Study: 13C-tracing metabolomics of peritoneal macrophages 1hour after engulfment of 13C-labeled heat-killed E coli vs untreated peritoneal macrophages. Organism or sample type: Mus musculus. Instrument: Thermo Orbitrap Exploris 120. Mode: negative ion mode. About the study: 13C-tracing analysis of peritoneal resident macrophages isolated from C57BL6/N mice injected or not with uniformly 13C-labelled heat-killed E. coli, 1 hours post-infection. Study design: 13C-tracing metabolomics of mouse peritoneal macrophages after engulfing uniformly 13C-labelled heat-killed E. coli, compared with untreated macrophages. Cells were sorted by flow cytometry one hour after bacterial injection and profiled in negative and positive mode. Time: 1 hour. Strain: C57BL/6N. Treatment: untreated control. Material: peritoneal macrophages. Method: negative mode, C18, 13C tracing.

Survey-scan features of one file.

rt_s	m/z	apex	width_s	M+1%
177	369.268	1.5e5	6	-
177	389.335	1.4e5	3	-
177	699.497	1.3e5	3	-
177	289.129	1.1e5	5	-
177	197.082	9.7e4	2	-
177	813.547	9.3e4	1	-
177	501.362	8.9e4	5	-
177	159.030	8.7e4	2	-
177	761.561	8.5e4	6	-
177	366.222	1.9e5	7	-
177	768.552	1.6e5	7	-
177	733.503	1.3e5	3	-
177	111.929	1.2e5	1	-
177	641.573	9.6e4	5	-
177	157.051	6.9e5	14	-
177	687.578	2.0e5	5	-
177	403.264	1.3e5	1	-
177	367.216	1.2e5	9	-
177	345.155	8.7e4	5	-
177	87.009	3.6e5	4	-
177	365.281	1.4e5	3	-
177	183.066	1.1e5	4	-
177	299.259	1.0e5	3	-
177	378.294	9.8e4	3	-
177	276.054	9.1e4	3	-
178	703.599	1.7e5	9	-
178	160.937	1.4e5	6	-
178	362.282	1.4e5	5	-
178	73.029	1.1e5	1	-
178	341.270	4.3e5	2	-
178	558.402	1.3e5	4	-
178	369.266	1.2e5	7	-
178	755.654	1.1e5	4	-
178	451.291	1.1e5	4	-
178	196.843	1.0e5	4	-
178	130.957	9.1e4	4	-
178	488.271	8.9e4	3	-
178	159.066	9.4e5	9	10
178	596.348	3.0e5	52	-
178	365.249	1.8e5	5	-
178	403.325	1.2e5	6	-
178	313.239	1.2e5	7	-
178	698.513	1.1e5	2	-
178	390.295	1.1e5	2	-
178	235.112	1.1e5	2	-
178	387.294	1.0e5	2	-
178	134.897	9.6e4	2	-
178	339.291	8.8e4	2	-
178	294.183	8.7e4	2	-
179	120.032	3.6e5	68	-
179	148.953	2.0e5	20	-
179	261.985	1.7e5	3	-
179	794.547	1.7e5	18	-
179	290.775	1.4e5	21	-
179	240.077	1.3e5	4	-
179	673.481	1.3e5	4	-
179	389.274	1.2e5	4	-
179	215.129	1.2e5	7	-
179	389.340	1.2e5	2	-
179	811.532	1.2e5	8	-
179	367.255	1.1e5	2	-
179	819.496	1.1e5	4	-
179	739.534	1.1e5	2	-
179	135.043	9.3e4	4	-
179	155.002	6.3e5	49	-
179	715.492	1.9e5	9	-
179	816.576	1.3e5	4	-
179	285.135	1.2e5	3	-
179	285.098	1.2e5	8	-
179	369.301	1.1e5	4	-
179	187.134	1.0e5	2	-
179	327.164	9.2e4	3	-
179	467.205	8.7e4	2	-
179	126.936	2.3e5	17	-
179	579.358	1.3e5	11	-
179	175.061	1.2e5	2	-
180	840.576	1.3e5	4	-
180	227.129	1.2e5	2	-
180	395.293	9.9e4	7	-
180	229.144	9.5e4	2	-
180	654.560	9.5e4	3	-
180	185.155	9.0e4	2	-
180	641.591	3.3e5	2	-
180	792.554	1.3e5	16	-
180	160.937	1.4e5	4	-
180	173.118	1.3e5	9	-
180	343.267	8.5e4	2	-
180	192.082	8.5e4	2	-
181	680.478	4.3e5	20	-
181	369.268	2.0e5	2	-
181	897.587	1.8e5	6	-
181	597.350	1.5e5	16	-
181	224.866	1.0e5	3	-
181	271.155	9.6e4	2	-
181	339.327	8.2e5	4	-
181	325.167	8.5e4	2	-
181	242.176	2.6e5	2	-
181	337.206	1.9e5	2	-
181	563.249	1.6e5	1	-
182	561.438	5.3e5	4	39
182	441.263	5.1e5	44	26
182	790.594	3.1e5	2	-
182	487.268	3.0e5	11	-
182	217.072	3.0e5	10	-
182	79.957	2.5e5	5	-
182	486.274	2.4e5	8	-
182	871.571	2.3e5	4	-
182	309.111	1.5e5	5	-
182	727.548	1.1e5	6	-
182	125.061	8.7e4	1	-
182	65.170	6.8e5	2	-
182	807.603	4.2e5	2	57
182	741.508	3.4e5	2	-
182	789.592	3.1e5	2	-
182	252.073	2.4e5	5	-
182	128.010	1.9e5	8	-
182	599.508	1.8e5	1	-
182	411.179	1.4e5	8	-
182	100.934	1.4e5	7	-
182	271.286	1.3e5	2	-
182	239.092	1.2e5	9	-
182	130.957	1.2e5	4	-
182	340.210	1.2e5	2	-
182	137.987	9.4e4	2	-
182	614.358	7.1e5	66	37
182	533.455	6.1e5	2	29
182	897.814	5.1e5	2	73
182	429.213	3.7e5	2	-
182	588.528	3.6e5	2	-
182	393.296	3.1e5	10	-
182	315.254	3.1e5	2	-
182	663.506	2.9e5	2	51
182	557.497	2.8e5	3	-
182	313.192	2.5e5	2	-
182	285.207	2.4e5	5	-
182	315.145	2.3e5	2	-
182	481.331	2.2e5	5	-
182	317.251	2.0e5	3	-
182	307.096	1.8e5	4	-
182	399.252	1.7e5	4	-
182	340.330	1.6e5	5	-
182	787.532	1.6e5	3	-
182	397.163	1.5e5	3	-
182	279.101	1.4e5	7	-
182	329.161	1.4e5	9	-
182	514.359	1.4e5	3	-
182	185.046	1.3e5	5	-
182	325.106	1.3e5	2	-
182	669.622	1.3e5	4	-
182	299.186	1.2e5	5	-
182	293.080	1.2e5	6	-
182	381.132	1.1e5	2	-
182	91.317	1.0e5	18	-
182	174.049	1.0e5	6	-
182	315.109	9.6e4	2	-
182	182.010	9.4e4	3	-
182	251.070	9.1e4	2	-
182	766.539	7.7e5	22	-
182	369.259	3.0e5	29	-
182	731.436	1.9e5	4	-
182	160.937	1.9e5	4	-
182	311.163	1.7e5	3	-
182	183.012	1.5e5	6	-
182	321.111	1.5e5	2	-
182	189.040	1.5e5	3	-
182	276.054	1.4e5	5	-
182	341.137	1.3e5	5	-
182	315.181	1.3e5	8	-
182	285.134	1.3e5	2	-
182	241.145	1.2e5	5	-
182	295.095	1.2e5	6	-
182	235.137	1.1e5	2	-
182	119.933	8.6e4	2	-
183	353.137	1.7e5	9	-
183	468.282	1.4e5	14	-
183	367.153	1.3e5	2	-
183	236.100	1.3e5	4	-
183	485.271	6.8e5	56	-
183	569.329	5.5e5	49	-
183	768.552	1.6e5	6	-
183	821.566	1.3e5	6	-
183	341.234	1.1e5	2	-
183	621.404	1.0e5	2	-
183	822.438	9.5e4	3	-
183	337.236	6.0e5	3	-
183	337.311	1.3e5	2	-
183	317.161	9.5e4	4	-
184	341.270	1.3e5	2	-
184	321.211	1.2e5	5	-
184	393.169	1.2e5	5	-
184	98.025	8.8e4	2	-
184	714.508	3.0e5	4	48
184	133.992	2.8e5	58	-
184	185.075	1.8e5	2	-
184	203.056	1.7e5	9	-
184	126.905	1.6e5	18	-
184	125.061	1.5e5	2	-
184	82.281	1.4e5	2	-
184	551.363	1.2e5	2	-
184	742.511	1.0e5	6	-
184	95.952	1.0e5	4	-
184	745.559	9.8e4	9	-
184	738.508	9.8e4	2	-
184	331.140	9.1e4	3	-
184	729.564	9.1e4	4	-
184	706.573	8.5e4	2	-
184	97.328	1.8e5	2	-
184	159.066	7.1e5	1	-
184	365.343	6.3e5	4	-
184	537.489	4.1e5	1	28
184	319.223	1.5e5	2	-
184	155.071	1.5e5	9	-
184	695.638	9.7e4	2	-
185	443.356	1.8e5	2	-
185	563.505	1.6e5	1	-
185	67.950	1.6e5	2	-
185	521.334	1.3e5	1	-
185	317.225	3.9e5	2	-
185	128.933	1.5e5	21	-
185	389.326	5.1e5	19	-
185	755.640	3.9e5	2	67
185	459.351	3.1e5	12	-
185	363.252	2.3e5	2	-
185	366.346	2.2e5	3	-
185	587.453	1.6e5	2	-
185	305.216	1.1e5	2	-
185	361.278	4.0e5	8	-
185	97.328	2.1e5	5	-
185	389.335	1.2e5	6	-
185	140.986	9.7e4	4	-
186	227.015	1.7e5	10	-
186	369.301	1.0e5	8	-
186	673.481	1.0e5	2	-
186	804.576	1.0e5	4	-
186	249.153	4.3e5	74	-
186	79.957	2.2e5	2	-
186	844.607	1.6e5	5	-
186	253.217	1.6e5	11	-
186	389.286	1.2e5	5	-
186	134.897	1.1e5	4	-
186	213.186	9.8e4	2	-
186	579.358	9.7e4	3	-
186	287.150	8.7e4	3	-
186	135.971	5.1e5	71	-
186	797.533	2.1e5	5	60
186	130.957	1.4e5	2	-
186	347.094	9.8e4	4	-
186	278.188	9.5e4	4	-
187	389.292	5.4e5	5	-
187	389.331	1.8e5	18	-
187	365.249	1.6e5	2	-
187	199.170	1.3e5	25	-
187	764.556	1.3e5	4	-
187	213.113	1.0e5	5	-
187	840.576	1.0e5	2	-
187	738.508	9.8e4	3	-
187	351.122	9.7e4	4	-
187	539.380	8.9e4	2	-
187	271.192	8.5e4	3	-
187	369.268	1.7e5	7	-
187	311.162	1.4e5	2	-
187	337.185	9.1e4	7	-
187	612.383	8.7e4	5	-
187	819.595	1.9e5	13	-
187	633.459	1.4e5	13	-
187	390.329	1.0e5	3	-
187	509.386	9.4e4	2	-
187	270.252	8.7e4	2	-
187	302.073	8.5e4	5	-
188	353.306	1.2e5	2	-
188	790.560	1.2e5	7	-
188	603.448	1.2e5	11	-
188	395.293	9.9e4	7	-
188	392.309	5.3e5	19	18
188	703.599	1.4e5	5	-
188	489.362	1.1e5	6	-
188	145.087	9.6e4	5	-
188	295.137	8.7e4	7	-
188	116.926	3.3e5	2	-
188	267.233	1.3e5	2	-
188	445.336	9.6e4	7	-
188	307.264	3.4e5	2	-
188	792.576	2.0e5	8	-
188	547.422	1.4e5	27	-
188	845.610	9.7e4	10	-
188	846.623	9.2e4	4	-
189	377.299	1.2e5	2	-
189	315.145	8.8e4	4	-
189	487.419	1.1e5	2	-
189	285.083	1.1e5	11	-
189	203.092	1.0e5	3	-
189	469.283	9.2e4	2	-
189	118.016	2.1e5	17	-
189	192.083	9.6e4	4	-
189	337.206	1.5e5	7	-
189	706.574	1.0e5	3	-
189	451.325	9.8e4	11	-
190	761.581	4.6e5	32	-
190	389.296	3.8e5	4	-
190	775.550	3.0e5	4	-
190	168.989	2.2e5	35	-
190	645.131	1.7e5	1	-
190	313.079	1.1e5	2	-
190	295.096	1.1e5	7	-
190	331.140	1.1e5	6	-
190	816.576	1.0e5	5	-
190	239.060	1.0e5	3	-
190	389.273	9.7e4	2	-
190	779.571	9.6e4	2	-
190	345.155	9.5e4	3	-
190	389.292	5.2e5	13	14
190	611.384	2.8e5	19	-
190	160.937	1.7e5	6	-
190	365.250	1.4e5	4	-
190	240.081	1.3e5	5	-
190	369.268	1.3e5	4	-
190	305.216	1.1e5	8	-
190	501.398	9.8e4	14	-
190	411.348	8.9e4	1	-
190	189.040	8.6e4	1	-
190	329.161	8.5e4	9	-
190	473.385	7.5e5	32	-
190	593.373	6.7e5	32	45
190	141.017	6.6e5	22	-
190	681.552	1.2e5	4	-
190	862.553	1.1e5	4	-
190	801.565	1.0e5	2	-
190	125.061	9.2e4	11	-
190	677.449	8.5e4	3	-
191	97.328	2.0e5	2	-
191	614.563	1.5e5	9	-
191	389.288	1.5e5	5	-
191	328.184	1.2e5	12	-
191	363.327	1.0e5	2	-
191	79.957	1.9e5	4	-
191	112.999	9.9e4	5	-
191	739.534	9.5e4	4	-
191	424.273	8.8e4	1	-
191	793.580	1.0e5	19	-
191	767.522	1.1e5	14	-
191	160.070	9.3e4	5	-
191	355.286	8.8e4	2	-
191	509.386	8.5e4	4	-
192	126.965	9.0e5	4	-
192	599.544	4.8e5	3	38
192	433.332	2.2e5	2	33
192	453.395	1.7e5	4	-
192	160.937	1.6e5	2	-
192	68.996	8.1e5	66	-
192	366.222	2.1e5	13	-
192	297.280	2.0e5	2	-
192	365.249	1.5e5	2	-
192	217.108	1.2e5	26	-
192	759.517	2.0e5	9	-
192	687.579	2.0e5	12	-
192	872.574	1.9e5	6	-
192	79.957	1.7e5	1	-
192	365.237	1.4e5	2	-
192	840.576	1.3e5	21	-
192	227.129	1.1e5	20	-
192	612.385	1.0e5	6	-
192	315.181	1.0e5	8	-
192	411.348	9.7e4	3	-
192	98.025	9.2e4	14	-
192	536.406	1.8e5	4	-
192	185.075	1.4e5	10	-
192	211.098	8.4e4	5	-
193	487.419	1.0e5	5	-
193	100.934	9.8e4	6	-
193	285.134	9.5e4	14	-
193	768.529	8.6e4	4	-
193	369.266	1.1e5	7	-
193	344.175	1.0e5	4	-
193	505.375	8.6e4	8	-
193	347.094	9.7e4	6	-
193	302.073	9.0e4	7	-
193	174.049	9.0e4	6	-
194	520.394	2.6e5	16	-
194	140.986	1.1e5	22	-
194	213.113	1.1e5	11	-
194	245.067	9.5e4	14	-
194	913.581	4.6e5	8	56
194	871.570	3.5e5	7	-
194	367.216	1.4e5	21	-
194	342.199	1.1e5	4	-
194	420.152	1.0e5	7	-
194	95.952	9.3e4	10	-
194	229.145	8.6e4	2	-
194	762.585	2.3e5	26	-
194	339.290	8.6e4	3	-
194	365.249	1.5e5	6	-
194	283.137	9.7e4	12	-
194	135.042	9.6e4	9	-
194	351.122	9.6e4	5	-
194	579.357	9.2e4	5	-
195	97.328	1.6e5	4	-
195	836.544	1.3e5	13	-
195	240.081	1.1e5	2	-
195	199.134	9.3e4	3	-
195	572.328	8.9e4	4	-
